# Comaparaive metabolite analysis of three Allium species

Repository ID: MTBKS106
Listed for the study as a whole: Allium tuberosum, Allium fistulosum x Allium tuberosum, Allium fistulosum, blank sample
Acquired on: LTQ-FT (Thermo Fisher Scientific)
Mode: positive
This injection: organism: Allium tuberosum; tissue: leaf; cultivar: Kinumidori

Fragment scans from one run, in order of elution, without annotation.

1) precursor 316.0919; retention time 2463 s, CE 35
[203.252:21.92]
[259.911:34.86]
[260.869:100.00]
[271.807:44.41]
[273.032:46.56]
[288.269:53.17]
[295.744:45.02]
[297.334:94.58]
[298.225:30.10]
[306.835:25.37]

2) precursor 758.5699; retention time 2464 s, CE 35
[426.917:14.62]
[429.067:20.47]
[441.944:28.49]
[442.949:27.73]
[443.947:42.85]
[502.353:26.71]
[516.126:38.67]
[517.040:22.17]
[518.056:100.00]
[740.072:59.86]

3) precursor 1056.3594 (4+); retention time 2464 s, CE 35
[508.420:43.73]
[918.482:100.00]
[934.736:87.16]
[1039.177:58.94]
[1193.839:49.15]
[1239.042:52.64]
[1271.363:73.24]
[1300.819:55.22]
[1416.766:49.66]
[1506.846:46.90]

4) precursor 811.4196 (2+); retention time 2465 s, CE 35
[666.045:13.75]
[680.092:42.75]
[681.105:7.58]
[723.061:8.13]
[736.605:100.00]
[737.468:19.40]
[788.058:15.66]
[801.770:7.61]
[1164.531:15.20]
[1165.576:9.36]

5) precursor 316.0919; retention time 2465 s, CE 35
[206.013:26.81]
[227.904:21.90]
[259.034:39.28]
[260.986:100.00]
[263.126:25.07]
[269.037:21.14]
[273.161:22.92]
[279.172:26.32]
[297.367:92.63]
[298.350:24.50]

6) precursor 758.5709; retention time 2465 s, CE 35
[427.095:23.38]
[429.061:21.41]
[443.086:15.28]
[444.066:43.87]
[502.279:23.11]
[503.182:13.06]
[516.040:61.13]
[517.060:40.04]
[517.984:100.00]
[740.100:65.04]

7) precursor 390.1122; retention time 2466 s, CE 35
[164.172:15.33]
[165.155:23.94]
[203.117:15.09]
[284.094:13.17]
[307.998:100.00]
[349.331:23.02]
[353.164:45.53]
[371.273:43.16]
[372.179:47.78]
[375.349:28.66]

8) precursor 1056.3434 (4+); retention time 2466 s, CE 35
[409.352:33.72]
[508.426:29.88]
[788.767:36.57]
[854.153:30.49]
[918.666:96.44]
[919.427:35.40]
[964.571:34.91]
[1193.886:68.90]
[1239.207:53.42]
[1272.037:100.00]

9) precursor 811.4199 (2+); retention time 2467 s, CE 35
[666.065:12.95]
[679.810:24.44]
[680.512:26.54]
[723.012:11.10]
[736.593:100.00]
[737.536:13.96]
[787.863:9.48]
[788.619:9.61]
[1164.543:16.05]
[1165.546:10.19]

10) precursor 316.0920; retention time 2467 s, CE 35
[146.086:22.88]
[186.983:23.68]
[191.108:21.22]
[226.995:21.34]
[247.939:24.68]
[261.047:95.61]
[270.162:23.49]
[273.195:100.00]
[274.992:25.49]
[300.952:31.93]

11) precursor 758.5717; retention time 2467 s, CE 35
[427.124:18.69]
[429.104:9.62]
[442.031:19.63]
[442.952:9.98]
[443.841:32.74]
[496.420:20.20]
[502.422:12.31]
[516.070:36.52]
[517.803:100.00]
[740.035:45.51]

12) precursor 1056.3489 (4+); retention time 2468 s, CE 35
[409.434:18.12]
[918.718:100.00]
[919.885:25.10]
[1194.112:49.93]
[1215.411:32.50]
[1239.397:28.81]
[1259.865:21.46]
[1272.165:94.68]
[1301.274:42.75]
[1978.958:18.19]

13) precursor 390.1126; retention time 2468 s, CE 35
[164.085:60.60]
[165.159:21.79]
[307.965:100.00]
[321.738:22.33]
[327.337:25.95]
[348.812:26.61]
[354.124:25.10]
[371.328:51.03]
[374.902:22.85]
[375.898:31.71]

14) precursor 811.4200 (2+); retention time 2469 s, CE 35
[665.804:14.66]
[666.598:14.12]
[680.074:69.48]
[680.987:17.54]
[722.610:19.43]
[736.378:100.00]
[737.103:87.50]
[788.107:32.20]
[1164.522:25.88]
[1165.565:13.75]

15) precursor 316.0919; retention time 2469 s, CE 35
[204.209:22.36]
[245.917:29.69]
[261.096:85.79]
[264.191:41.87]
[271.877:59.57]
[273.301:72.41]
[274.919:75.93]
[279.062:27.95]
[298.213:100.00]
[300.149:40.89]

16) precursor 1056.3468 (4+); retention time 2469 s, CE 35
[779.133:36.30]
[909.992:36.50]
[919.374:60.94]
[1194.538:47.51]
[1229.060:38.04]
[1271.469:93.90]
[1272.344:44.04]
[1301.292:100.00]
[1313.886:34.23]
[1343.965:38.84]

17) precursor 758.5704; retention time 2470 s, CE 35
[427.096:14.44]
[428.939:14.65]
[441.908:24.43]
[443.013:19.02]
[443.905:53.22]
[502.287:19.79]
[515.915:37.62]
[517.028:31.96]
[518.067:100.00]
[739.845:39.45]

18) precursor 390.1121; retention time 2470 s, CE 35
[164.171:19.03]
[307.955:100.00]
[319.189:18.59]
[322.120:29.54]
[344.314:29.35]
[346.159:28.93]
[372.328:69.97]
[375.224:34.16]
[375.971:32.64]
[380.814:21.46]

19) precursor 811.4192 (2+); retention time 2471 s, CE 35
[666.596:8.88]
[680.086:49.00]
[681.019:12.48]
[722.705:14.70]
[736.615:100.00]
[737.492:23.46]
[788.139:14.69]
[1065.475:7.54]
[1164.517:16.31]
[1165.564:9.25]

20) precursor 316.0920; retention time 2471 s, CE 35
[225.277:20.64]
[231.145:29.25]
[261.043:51.42]
[273.110:100.00]
[279.864:29.59]
[282.861:27.54]
[288.195:64.65]
[297.177:89.16]
[298.040:39.77]
[306.885:46.78]

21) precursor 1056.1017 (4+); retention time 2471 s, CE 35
[726.410:47.02]
[853.760:33.54]
[944.358:34.20]
[1194.514:100.00]
[1208.001:67.09]
[1238.903:80.52]
[1259.416:32.40]
[1272.145:84.13]
[1274.862:38.18]
[1301.234:47.73]

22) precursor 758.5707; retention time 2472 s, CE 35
[427.054:21.77]
[428.099:17.93]
[429.120:38.11]
[441.970:27.37]
[443.179:19.29]
[444.115:27.27]
[515.968:63.92]
[517.022:46.34]
[518.076:100.00]
[739.974:49.12]

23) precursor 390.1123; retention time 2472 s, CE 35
[164.099:36.33]
[165.123:38.01]
[264.064:20.35]
[308.114:100.00]
[322.162:23.61]
[334.990:18.85]
[348.974:25.12]
[372.332:41.41]
[374.789:24.78]
[386.973:24.12]

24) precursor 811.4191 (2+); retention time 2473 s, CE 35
[666.461:8.36]
[679.778:21.66]
[680.485:37.30]
[723.094:9.31]
[736.589:100.00]
[737.508:21.70]
[787.841:9.88]
[788.622:15.00]
[1164.615:18.70]
[1165.554:8.36]

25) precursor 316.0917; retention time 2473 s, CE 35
[231.220:24.26]
[247.019:22.84]
[258.899:14.49]
[261.119:100.00]
[273.254:40.84]
[287.768:48.68]
[288.813:18.20]
[297.007:40.82]
[297.811:38.62]
[308.354:13.96]

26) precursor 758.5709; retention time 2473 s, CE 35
[413.016:10.80]
[427.018:10.24]
[441.970:27.98]
[442.720:19.23]
[443.959:32.40]
[502.744:15.98]
[515.971:53.81]
[517.024:30.08]
[518.099:100.00]
[739.980:34.45]

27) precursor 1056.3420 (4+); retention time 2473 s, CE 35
[409.240:10.50]
[853.156:14.25]
[918.497:23.97]
[1100.851:9.97]
[1193.824:12.52]
[1215.462:13.46]
[1239.034:9.21]
[1260.033:11.32]
[1272.146:100.00]
[1301.467:19.46]

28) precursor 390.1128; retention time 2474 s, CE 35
[164.138:29.93]
[165.030:53.08]
[307.993:67.24]
[320.087:30.57]
[322.144:27.32]
[362.125:35.08]
[371.709:100.00]
[372.355:65.97]
[381.244:26.29]
[382.883:30.18]

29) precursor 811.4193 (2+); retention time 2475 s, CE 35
[665.869:7.86]
[679.887:29.91]
[680.622:29.66]
[723.117:8.05]
[736.592:100.00]
[737.495:21.36]
[788.169:21.01]
[1065.531:8.25]
[1164.568:15.76]
[1165.530:9.70]

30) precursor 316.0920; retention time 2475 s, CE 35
[187.235:20.98]
[190.182:15.48]
[261.007:100.00]
[273.264:30.71]
[274.015:24.76]
[275.041:21.48]
[288.288:25.81]
[297.349:72.17]
[298.087:54.74]
[301.122:18.64]

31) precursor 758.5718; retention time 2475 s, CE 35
[428.955:14.05]
[442.094:23.32]
[443.071:24.37]
[443.982:21.12]
[502.369:20.68]
[503.137:17.74]
[516.068:34.33]
[517.062:27.73]
[517.991:100.00]
[740.035:30.79]

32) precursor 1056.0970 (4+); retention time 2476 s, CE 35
[409.264:26.78]
[788.916:23.95]
[894.196:11.80]
[919.126:29.86]
[1091.592:12.27]
[1194.354:13.02]
[1239.247:21.95]
[1259.463:13.11]
[1272.318:100.00]
[1822.838:13.60]

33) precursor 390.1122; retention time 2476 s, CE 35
[163.878:39.82]
[165.140:51.56]
[307.887:100.00]
[322.148:43.09]
[349.123:28.83]
[362.327:50.20]
[371.323:32.71]
[372.386:79.83]
[374.968:49.93]
[382.092:32.45]

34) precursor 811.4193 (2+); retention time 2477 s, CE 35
[666.039:10.61]
[679.786:23.19]
[680.487:26.78]
[722.656:10.75]
[736.617:100.00]
[737.647:14.92]
[787.903:6.88]
[788.721:11.03]
[1164.566:15.30]
[1165.572:8.04]

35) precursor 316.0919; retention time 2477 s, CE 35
[174.188:21.81]
[241.296:25.98]
[261.075:75.54]
[270.006:44.24]
[273.068:100.00]
[275.115:24.39]
[280.340:24.15]
[283.280:26.05]
[286.274:30.25]
[287.910:23.88]

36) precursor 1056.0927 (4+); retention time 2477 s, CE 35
[574.639:30.93]
[918.926:70.02]
[964.486:40.14]
[1194.431:80.57]
[1239.373:100.00]
[1251.283:51.27]
[1272.438:74.51]
[1312.697:30.59]
[1422.518:33.91]
[1494.652:40.41]

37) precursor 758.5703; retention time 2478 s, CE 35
[429.090:14.21]
[442.069:30.30]
[442.996:29.98]
[443.941:26.93]
[496.342:23.74]
[502.316:26.20]
[515.988:50.98]
[517.185:46.26]
[518.021:100.00]
[740.009:51.03]

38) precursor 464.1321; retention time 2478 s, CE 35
[195.170:68.26]
[207.957:17.46]
[209.009:33.72]
[267.273:100.00]
[268.187:29.93]
[418.062:19.14]
[440.819:21.74]
[445.345:54.64]
[446.199:40.92]
[448.983:31.76]

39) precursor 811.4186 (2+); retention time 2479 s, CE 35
[666.092:13.54]
[680.119:53.47]
[681.067:9.60]
[722.333:8.12]
[736.577:100.00]
[737.539:24.32]
[788.130:23.94]
[801.643:8.62]
[1164.569:18.52]
[1165.602:11.76]

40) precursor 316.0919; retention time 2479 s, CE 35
[206.166:9.64]
[230.955:11.05]
[245.125:13.90]
[250.080:7.84]
[260.959:100.00]
[271.875:12.95]
[287.272:6.90]
[288.278:19.03]
[300.941:6.48]
[306.752:7.14]

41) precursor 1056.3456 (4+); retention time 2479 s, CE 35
[409.275:27.88]
[508.387:14.77]
[852.933:22.66]
[918.753:41.48]
[1148.961:15.76]
[1193.838:33.18]
[1194.745:12.57]
[1239.052:30.49]
[1272.155:100.00]
[1301.184:14.51]

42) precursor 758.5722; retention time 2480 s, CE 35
[427.104:24.18]
[441.817:19.71]
[443.022:24.51]
[444.020:36.01]
[496.383:14.73]
[502.474:16.19]
[516.045:56.54]
[517.074:41.48]
[518.137:100.00]
[739.995:48.05]

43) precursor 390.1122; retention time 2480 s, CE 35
[165.146:23.45]
[256.281:11.15]
[307.989:100.00]
[319.352:12.29]
[321.930:14.81]
[344.206:20.46]
[347.199:11.10]
[361.340:16.11]
[372.259:24.07]
[374.901:23.34]

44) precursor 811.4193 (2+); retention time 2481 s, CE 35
[666.063:18.24]
[680.072:83.06]
[680.945:16.87]
[722.611:21.07]
[736.331:100.00]
[737.058:92.19]
[788.126:27.88]
[1065.499:13.71]
[1164.564:25.59]
[1165.554:18.30]

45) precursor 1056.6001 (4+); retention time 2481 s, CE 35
[409.269:24.99]
[853.298:19.21]
[854.311:14.75]
[918.746:40.99]
[1018.469:27.76]
[1156.647:14.79]
[1193.909:25.10]
[1215.301:20.03]
[1272.254:100.00]
[1349.076:20.09]

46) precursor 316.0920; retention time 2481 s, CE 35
[218.213:26.78]
[244.309:26.17]
[260.972:100.00]
[273.075:33.33]
[273.876:18.26]
[275.041:15.97]
[279.100:28.69]
[283.334:34.64]
[288.235:26.90]
[300.336:24.00]

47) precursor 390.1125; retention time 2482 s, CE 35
[164.144:28.39]
[165.143:14.84]
[279.289:14.50]
[308.032:100.00]
[318.084:16.78]
[329.708:15.08]
[344.331:19.43]
[361.986:15.41]
[375.013:26.71]
[376.011:13.65]

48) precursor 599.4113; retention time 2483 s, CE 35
[203.231:9.79]
[207.238:8.47]
[221.196:100.00]
[247.098:8.90]
[299.191:13.78]
[391.305:31.79]
[419.162:9.09]
[427.268:22.94]
[507.410:29.35]
[581.295:32.06]

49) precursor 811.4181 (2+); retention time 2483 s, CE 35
[666.090:20.18]
[680.107:78.42]
[681.007:19.24]
[722.636:18.42]
[736.363:100.00]
[737.076:93.51]
[788.104:28.30]
[793.207:15.37]
[1164.542:27.76]
[1165.578:15.91]

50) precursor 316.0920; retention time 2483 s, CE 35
[244.216:24.08]
[260.957:45.43]
[272.773:100.00]
[279.202:27.15]
[281.081:33.45]
[283.338:26.10]
[287.970:73.05]
[294.695:23.50]
[298.061:78.17]
[299.005:25.83]

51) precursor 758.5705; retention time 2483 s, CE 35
[442.034:24.72]
[443.052:23.22]
[444.061:68.55]
[496.420:14.65]
[502.403:24.72]
[515.947:45.24]
[516.957:43.90]
[518.020:100.00]
[598.778:14.84]
[740.235:60.94]

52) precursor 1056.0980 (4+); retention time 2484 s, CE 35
[918.575:100.00]
[919.517:37.38]
[937.680:41.70]
[1194.033:31.45]
[1259.702:51.22]
[1274.321:35.03]
[1300.992:97.61]
[1312.891:26.56]
[1809.694:30.96]
[1878.831:45.26]

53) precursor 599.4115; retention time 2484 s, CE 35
[203.242:10.63]
[221.092:100.00]
[247.091:13.93]
[299.200:12.05]
[391.376:30.66]
[419.315:12.31]
[427.289:22.42]
[507.267:36.47]
[563.364:7.35]
[581.328:27.73]

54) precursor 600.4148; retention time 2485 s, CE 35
[203.137:15.09]
[221.164:100.00]
[299.268:13.56]
[391.259:36.60]
[419.293:14.01]
[427.254:17.02]
[507.288:33.20]
[508.384:11.51]
[581.374:36.69]
[582.365:12.66]

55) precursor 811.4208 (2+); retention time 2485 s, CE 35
[666.518:7.74]
[680.082:52.98]
[681.001:9.78]
[723.229:8.61]
[736.591:100.00]
[737.483:17.44]
[788.138:18.25]
[1065.461:9.21]
[1164.517:18.60]
[1165.574:10.43]

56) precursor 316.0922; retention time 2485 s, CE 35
[185.219:13.06]
[241.197:12.74]
[261.087:100.00]
[269.286:13.73]
[271.303:16.09]
[278.890:23.47]
[281.102:12.21]
[294.814:13.15]
[298.252:26.49]
[298.929:17.97]

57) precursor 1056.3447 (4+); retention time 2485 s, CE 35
[322.413:51.37]
[527.639:38.45]
[684.427:41.65]
[800.203:74.51]
[808.091:55.96]
[854.289:71.04]
[901.830:100.00]
[1019.726:41.99]
[1272.112:96.34]
[1304.078:48.46]

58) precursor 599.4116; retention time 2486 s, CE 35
[203.183:14.11]
[221.199:100.00]
[247.114:12.24]
[299.309:13.16]
[365.268:7.76]
[391.312:31.88]
[419.312:9.89]
[427.259:27.29]
[507.463:18.68]
[581.342:28.71]

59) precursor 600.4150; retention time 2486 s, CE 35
[203.184:13.22]
[221.103:100.00]
[222.186:11.95]
[299.216:13.31]
[391.337:33.15]
[419.318:12.52]
[427.290:17.43]
[507.230:34.52]
[581.375:29.79]
[582.397:13.75]

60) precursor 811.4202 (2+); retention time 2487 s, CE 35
[666.064:17.88]
[680.108:70.12]
[680.971:16.65]
[722.620:19.08]
[736.270:89.01]
[737.107:100.00]
[788.062:24.84]
[793.201:13.89]
[1164.571:23.63]
[1165.552:17.25]

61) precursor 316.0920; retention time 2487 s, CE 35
[161.081:34.86]
[219.032:13.50]
[260.946:79.64]
[273.116:39.89]
[284.146:20.73]
[288.107:42.70]
[297.277:100.00]
[298.119:64.70]
[300.848:24.26]
[301.945:32.54]

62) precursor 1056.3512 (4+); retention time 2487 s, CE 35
[789.901:36.45]
[918.353:36.45]
[919.117:43.53]
[968.658:55.57]
[1038.194:47.19]
[1039.495:36.84]
[1239.161:70.02]
[1271.447:100.00]
[1301.096:49.17]
[1443.392:43.87]

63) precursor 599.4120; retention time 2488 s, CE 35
[203.127:11.65]
[221.111:100.00]
[247.206:10.78]
[299.231:12.90]
[391.235:29.22]
[419.307:8.29]
[427.287:18.79]
[453.361:6.91]
[507.289:36.11]
[581.430:26.81]

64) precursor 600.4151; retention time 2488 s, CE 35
[203.196:16.47]
[221.125:100.00]
[222.248:20.20]
[299.121:17.55]
[391.286:33.18]
[419.348:13.24]
[427.174:22.44]
[507.280:29.20]
[581.335:39.84]
[582.347:15.93]

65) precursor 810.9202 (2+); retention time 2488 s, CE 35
[665.999:14.37]
[680.028:52.44]
[680.947:8.78]
[722.599:13.01]
[736.573:100.00]
[737.392:13.42]
[788.152:19.25]
[1164.542:15.54]
[1165.521:10.11]
[1221.573:8.55]

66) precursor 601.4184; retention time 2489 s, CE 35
[203.187:13.82]
[221.119:100.00]
[222.121:69.78]
[391.286:23.03]
[392.257:43.99]
[420.276:19.12]
[428.442:23.63]
[508.348:43.58]
[582.343:69.24]
[583.411:15.47]

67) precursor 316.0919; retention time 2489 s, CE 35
[175.182:15.27]
[189.088:16.66]
[255.157:28.86]
[259.933:22.88]
[261.081:52.78]
[273.065:37.04]
[297.243:100.00]
[298.088:52.88]
[308.981:27.93]
[312.829:18.07]

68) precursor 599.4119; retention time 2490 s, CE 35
[203.169:8.60]
[221.116:100.00]
[247.245:11.74]
[299.262:15.27]
[391.248:32.13]
[419.373:14.53]
[427.390:27.76]
[507.400:28.00]
[543.369:7.01]
[581.368:27.86]

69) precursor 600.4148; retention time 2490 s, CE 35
[203.152:13.40]
[221.106:100.00]
[222.238:14.33]
[299.171:11.26]
[391.239:33.86]
[419.436:10.71]
[427.300:16.28]
[507.308:30.62]
[581.373:39.65]
[582.440:15.04]

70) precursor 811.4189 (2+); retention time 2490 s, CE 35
[680.073:41.50]
[680.988:9.46]
[722.636:10.42]
[736.608:100.00]
[737.573:20.75]
[788.156:19.42]
[793.719:8.00]
[1065.517:6.93]
[1164.509:12.24]
[1165.593:9.89]

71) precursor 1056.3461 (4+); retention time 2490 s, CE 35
[409.198:14.36]
[853.522:15.23]
[854.702:12.74]
[918.627:29.44]
[1193.849:20.13]
[1215.603:13.62]
[1239.291:12.98]
[1259.777:16.27]
[1272.195:100.00]
[1301.089:17.69]

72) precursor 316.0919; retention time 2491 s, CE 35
[177.187:25.95]
[241.222:31.57]
[250.872:32.28]
[259.800:25.59]
[261.031:100.00]
[279.039:25.49]
[286.234:35.16]
[294.931:26.81]
[297.268:72.61]
[298.249:67.19]

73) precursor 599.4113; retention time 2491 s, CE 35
[221.164:100.00]
[247.135:9.64]
[299.194:15.44]
[365.244:8.58]
[373.325:7.36]
[391.322:34.81]
[427.322:26.29]
[507.333:29.86]
[543.273:7.24]
[581.496:32.79]

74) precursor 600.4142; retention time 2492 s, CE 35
[203.198:13.49]
[221.145:100.00]
[222.220:12.23]
[299.265:11.78]
[391.241:34.55]
[419.309:12.78]
[427.347:16.48]
[507.330:34.45]
[581.422:32.47]
[582.456:14.44]

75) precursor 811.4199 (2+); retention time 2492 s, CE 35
[666.185:10.90]
[680.114:49.27]
[681.075:8.16]
[722.992:7.32]
[736.602:100.00]
[737.409:14.20]
[788.089:18.35]
[1065.457:8.20]
[1164.543:15.80]
[1165.578:9.96]

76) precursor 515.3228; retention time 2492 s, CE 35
[261.144:2.67]
[277.031:2.94]
[293.083:2.23]
[353.222:2.64]
[424.926:14.07]
[425.738:7.21]
[497.251:8.73]
[499.324:11.29]
[500.147:21.42]
[501.072:100.00]

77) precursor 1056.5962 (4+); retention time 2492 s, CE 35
[802.551:26.29]
[918.585:25.20]
[919.356:20.24]
[1191.865:18.79]
[1215.251:31.96]
[1259.203:19.58]
[1271.807:100.00]
[1272.419:20.25]
[1301.259:52.64]
[1357.949:28.10]

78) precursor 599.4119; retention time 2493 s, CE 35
[203.227:12.41]
[221.223:100.00]
[247.032:9.95]
[299.309:11.93]
[373.262:8.47]
[391.347:28.66]
[419.362:7.70]
[427.355:32.57]
[507.344:32.71]
[581.327:26.49]

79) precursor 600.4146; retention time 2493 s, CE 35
[203.228:17.48]
[221.134:100.00]
[222.238:12.11]
[247.080:11.61]
[299.254:14.76]
[391.302:36.18]
[427.313:17.85]
[507.303:39.01]
[581.338:40.21]
[582.413:14.32]

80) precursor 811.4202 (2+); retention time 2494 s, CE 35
[665.806:13.61]
[680.079:78.08]
[681.021:16.59]
[722.657:18.44]
[736.289:93.26]
[737.030:100.00]
[788.136:26.66]
[793.307:12.63]
[1164.549:27.73]
[1165.578:13.26]

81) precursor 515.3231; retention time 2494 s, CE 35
[293.000:3.92]
[353.302:2.82]
[425.009:14.22]
[426.062:5.02]
[468.984:3.55]
[497.099:10.53]
[497.956:4.10]
[498.912:7.87]
[499.899:18.96]
[501.083:100.00]

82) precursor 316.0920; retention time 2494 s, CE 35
[255.204:14.92]
[259.048:21.23]
[261.052:100.00]
[272.891:25.81]
[280.278:33.50]
[288.154:59.42]
[294.818:41.16]
[297.225:42.75]
[298.184:76.32]
[301.167:21.92]

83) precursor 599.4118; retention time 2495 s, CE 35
[203.231:10.78]
[221.116:100.00]
[247.179:10.77]
[299.279:12.12]
[391.424:28.47]
[419.326:10.38]
[427.259:17.66]
[507.276:26.17]
[563.366:7.69]
[581.428:29.71]

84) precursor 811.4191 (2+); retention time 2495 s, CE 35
[666.556:7.87]
[680.091:46.31]
[681.052:9.49]
[722.665:13.84]
[736.600:100.00]
[737.552:17.03]
[788.160:19.12]
[1065.465:7.03]
[1164.569:16.20]
[1165.563:10.09]

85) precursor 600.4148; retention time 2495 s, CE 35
[203.094:10.93]
[221.131:100.00]
[222.201:12.05]
[299.224:10.42]
[391.217:32.50]
[419.214:11.19]
[427.293:17.07]
[507.275:30.96]
[581.334:33.20]
[582.495:11.72]

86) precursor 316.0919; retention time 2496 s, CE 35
[221.026:16.04]
[261.083:98.54]
[273.131:83.40]
[274.964:29.27]
[278.784:16.98]
[288.246:62.70]
[297.326:100.00]
[298.078:35.96]
[302.002:18.95]
[307.901:28.12]

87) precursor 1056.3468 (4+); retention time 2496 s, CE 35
[508.330:24.61]
[853.578:16.65]
[918.581:28.59]
[1194.033:20.31]
[1194.639:17.29]
[1215.627:22.57]
[1239.116:29.13]
[1272.251:100.00]
[1301.173:43.36]
[1414.958:19.17]

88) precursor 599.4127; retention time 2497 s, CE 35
[203.178:14.43]
[221.146:100.00]
[247.296:9.22]
[299.156:15.98]
[391.325:35.67]
[419.340:14.43]
[427.365:24.82]
[453.408:9.11]
[507.307:42.80]
[581.334:34.64]

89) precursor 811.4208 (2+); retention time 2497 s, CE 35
[665.834:7.01]
[680.062:49.85]
[680.956:7.53]
[722.595:12.26]
[736.607:100.00]
[737.503:20.97]
[788.088:16.83]
[801.736:7.24]
[1164.530:17.69]
[1165.545:9.20]

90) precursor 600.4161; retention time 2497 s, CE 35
[203.161:13.05]
[221.132:100.00]
[222.228:12.98]
[299.198:11.81]
[391.315:31.05]
[427.287:21.51]
[507.310:40.11]
[508.362:13.56]
[581.385:38.09]
[582.466:11.46]

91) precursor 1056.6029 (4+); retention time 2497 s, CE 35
[409.147:43.09]
[508.639:51.86]
[632.227:46.39]
[710.332:59.57]
[803.554:46.26]
[854.354:100.00]
[919.471:48.58]
[1086.664:54.39]
[1209.463:43.73]
[1471.822:44.09]

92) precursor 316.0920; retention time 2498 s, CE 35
[213.065:21.81]
[250.094:21.17]
[260.962:100.00]
[264.992:23.55]
[273.027:33.33]
[274.956:24.65]
[276.152:24.24]
[288.010:38.13]
[297.305:67.14]
[297.976:34.59]

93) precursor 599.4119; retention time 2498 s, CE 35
[203.223:9.30]
[207.228:7.51]
[221.191:100.00]
[247.219:10.17]
[299.229:9.62]
[391.271:26.88]
[419.257:11.26]
[427.371:21.64]
[507.432:45.63]
[581.341:28.42]

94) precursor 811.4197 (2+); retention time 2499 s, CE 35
[680.081:48.51]
[681.006:8.36]
[722.609:12.46]
[736.560:100.00]
[737.558:18.18]
[788.112:16.98]
[793.526:7.32]
[1065.464:7.26]
[1164.553:16.25]
[1165.531:10.99]

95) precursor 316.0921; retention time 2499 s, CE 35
[132.992:36.82]
[250.048:20.95]
[261.104:80.18]
[273.249:39.36]
[278.970:20.95]
[288.096:30.49]
[295.780:30.10]
[297.359:100.00]
[298.025:53.76]
[308.856:27.47]

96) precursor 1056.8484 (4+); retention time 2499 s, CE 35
[409.150:23.01]
[852.910:18.33]
[918.666:42.19]
[919.448:26.32]
[964.523:28.83]
[1194.070:39.72]
[1215.282:19.63]
[1239.124:45.07]
[1272.083:100.00]
[1301.220:51.17]

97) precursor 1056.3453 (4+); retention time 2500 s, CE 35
[505.689:73.00]
[746.849:73.54]
[837.358:44.90]
[977.389:45.78]
[983.414:52.64]
[1010.475:73.83]
[1012.931:100.00]
[1415.458:42.46]
[1522.747:90.87]
[1918.248:35.86]

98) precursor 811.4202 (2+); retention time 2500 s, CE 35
[665.768:11.00]
[666.509:12.71]
[680.082:78.12]
[680.869:11.07]
[722.649:21.11]
[736.306:98.49]
[737.029:100.00]
[788.146:30.54]
[1164.543:24.62]
[1165.558:16.94]

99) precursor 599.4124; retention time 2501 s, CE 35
[203.246:10.45]
[221.177:100.00]
[247.210:12.42]
[287.190:7.98]
[299.337:12.73]
[391.377:29.74]
[419.322:14.01]
[427.262:19.38]
[507.359:68.16]
[581.395:37.13]

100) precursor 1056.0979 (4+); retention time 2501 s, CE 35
[779.228:28.22]
[918.805:55.76]
[964.304:19.57]
[1233.249:25.71]
[1239.233:34.42]
[1247.597:24.80]
[1260.408:20.84]
[1272.249:100.00]
[1301.022:43.26]
[1344.376:39.45]

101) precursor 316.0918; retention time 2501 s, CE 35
[237.105:27.66]
[249.811:21.03]
[255.143:18.58]
[260.934:69.68]
[273.023:58.06]
[274.146:23.97]
[275.032:18.13]
[288.333:26.29]
[297.295:78.66]
[297.988:100.00]

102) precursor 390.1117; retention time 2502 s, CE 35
[137.159:9.71]
[251.262:10.68]
[308.041:100.00]
[331.723:9.80]
[333.944:11.60]
[345.766:12.07]
[347.136:10.66]
[354.256:17.10]
[362.891:9.75]
[372.346:21.96]

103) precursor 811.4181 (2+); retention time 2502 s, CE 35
[666.074:13.17]
[680.046:48.05]
[722.359:7.76]
[723.136:10.46]
[736.606:100.00]
[737.534:12.96]
[787.867:9.27]
[788.601:10.31]
[1164.522:15.75]
[1165.517:9.43]

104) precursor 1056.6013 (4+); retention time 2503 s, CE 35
[650.297:20.73]
[794.576:21.06]
[918.471:97.95]
[1004.955:37.84]
[1215.436:20.14]
[1239.251:48.80]
[1271.521:26.90]
[1272.247:100.00]
[1300.894:31.64]
[1430.852:22.49]

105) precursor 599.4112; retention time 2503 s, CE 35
[203.207:12.43]
[221.092:100.00]
[247.124:11.29]
[299.208:17.24]
[391.310:36.99]
[419.304:10.77]
[427.302:19.32]
[507.264:79.74]
[563.346:10.77]
[581.437:42.16]

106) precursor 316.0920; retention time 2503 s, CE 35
[176.117:23.03]
[197.002:25.39]
[261.189:30.30]
[272.976:54.49]
[274.200:69.53]
[274.989:36.99]
[288.031:49.88]
[297.340:100.00]
[298.286:60.25]
[302.282:27.78]

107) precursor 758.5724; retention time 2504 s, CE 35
[428.948:14.49]
[442.118:18.15]
[443.155:16.69]
[444.119:41.77]
[496.227:17.26]
[502.346:21.85]
[515.920:43.33]
[517.130:64.79]
[518.074:100.00]
[740.070:41.26]

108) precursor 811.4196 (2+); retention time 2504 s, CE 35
[666.147:12.66]
[680.128:46.31]
[681.107:7.56]
[722.696:11.32]
[736.597:100.00]
[737.465:18.62]
[788.059:17.61]
[1065.470:7.17]
[1164.583:15.67]
[1165.537:10.98]

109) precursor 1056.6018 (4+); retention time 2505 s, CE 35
[409.360:50.93]
[680.458:27.42]
[854.705:23.72]
[918.419:62.01]
[919.184:51.86]
[1148.917:25.27]
[1157.290:39.89]
[1194.128:64.06]
[1272.132:100.00]
[1457.215:32.06]

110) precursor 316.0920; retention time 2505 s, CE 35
[161.162:12.15]
[239.130:12.70]
[261.039:100.00]
[273.038:39.04]
[274.176:13.62]
[297.243:66.46]
[298.242:61.18]
[299.166:11.75]
[301.361:12.73]
[313.304:10.39]

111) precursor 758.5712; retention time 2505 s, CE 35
[426.929:13.68]
[428.984:16.99]
[441.911:31.52]
[442.962:16.67]
[444.008:26.68]
[502.398:18.70]
[516.119:23.79]
[516.878:36.40]
[517.964:100.00]
[740.067:44.21]

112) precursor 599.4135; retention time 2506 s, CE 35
[203.184:15.37]
[221.187:100.00]
[247.154:9.84]
[299.270:14.55]
[391.187:31.64]
[419.323:14.69]
[427.401:23.96]
[507.315:72.51]
[563.483:11.74]
[581.458:40.11]

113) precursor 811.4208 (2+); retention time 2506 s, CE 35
[666.055:13.67]
[680.113:49.34]
[722.640:11.73]
[736.596:100.00]
[737.543:13.89]
[788.096:19.76]
[1065.484:7.49]
[1164.616:16.70]
[1165.594:10.54]
[1221.589:6.45]

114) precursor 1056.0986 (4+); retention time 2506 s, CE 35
[508.244:13.23]
[553.075:10.44]
[746.049:17.04]
[803.280:9.01]
[852.878:19.32]
[1239.076:24.66]
[1259.346:13.05]
[1271.912:100.00]
[1301.223:20.70]
[1308.816:11.71]

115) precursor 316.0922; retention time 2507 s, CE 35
[219.008:25.88]
[261.058:100.00]
[272.012:32.67]
[273.112:56.25]
[274.787:27.56]
[279.132:30.32]
[288.342:44.43]
[298.146:56.05]
[299.036:41.02]
[301.146:26.61]

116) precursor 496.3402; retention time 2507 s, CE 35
[184.073:35.52]
[478.378:100.00]

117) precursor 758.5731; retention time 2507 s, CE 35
[427.133:14.92]
[429.148:15.36]
[442.019:16.80]
[443.062:14.65]
[443.930:37.65]
[502.299:17.18]
[516.049:29.27]
[517.116:16.17]
[518.078:100.00]
[740.112:32.50]

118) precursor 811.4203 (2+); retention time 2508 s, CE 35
[666.090:12.37]
[680.064:44.14]
[681.013:10.88]
[722.622:13.76]
[736.602:100.00]
[737.551:15.03]
[787.878:11.09]
[788.556:10.91]
[1164.570:15.17]
[1165.502:8.99]
